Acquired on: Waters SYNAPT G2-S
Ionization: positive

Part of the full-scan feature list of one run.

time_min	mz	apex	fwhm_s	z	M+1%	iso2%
0.69	469.3521	4.5e2	11	-	-	-
0.69	684.6461	4.2e2	18	-	-	-
0.69	467.3719	3.9e2	13	-	-	-
0.69	483.3702	3.5e2	10	-	-	-
0.71	309.2031	6.3e2	19	-	-	-
0.71	597.0829	4.8e2	11	-	-	-
0.71	177.0908	3.5e2	17	-	-	-
0.71	317.1053	3.4e2	7	-	-	-
0.71	105.0453	2.8e2	10	-	-	-
0.72	785.2764	3.6e2	13	-	-	-
0.72	301.8604	3.5e2	9	-	-	-
0.74	138.9512	5.4e2	6	-	-	-
0.74	224.9110	4.7e2	12	-	-	-
0.74	635.4941	4.6e2	8	-	-	-
0.74	668.6155	4.1e2	9	-	-	-
0.74	141.9354	4.1e2	11	-	-	-
0.74	226.8726	3.7e2	8	-	-	-
0.74	105.9542	3.7e2	6	-	-	-
0.74	570.4199	3.3e2	12	-	-	-
0.76	175.1483	3.3e2	13	-	-	-
0.78	803.6471	5.3e2	6	-	-	-
0.78	225.1102	5.2e2	7	-	-	-
0.78	613.0555	4.9e2	18	-	-	-
0.78	425.3254	4.2e2	11	-	-	-
0.79	282.2789	3.7e2	13	-	-	-
0.79	193.9299	3.3e2	8	-	-	-
0.83	126.0661	4.8e2	6	-	-	-
0.85	220.1115	6.3e2	15	-	-	-
0.85	279.8656	4.5e2	7	-	-	-
0.85	164.1279	3.6e2	13	-	-	-
0.85	252.1571	3.2e2	12	-	-	-
0.86	148.0866	1.7e3	12	-	-	-
0.86	476.3058	4.6e2	10	-	-	-
0.86	350.8924	4.6e2	18	-	-	-
0.86	495.4414	4.4e2	17	-	-	-
0.86	209.1892	3.7e2	7	-	-	-
0.88	203.1431	3.2e2	10	-	-	-
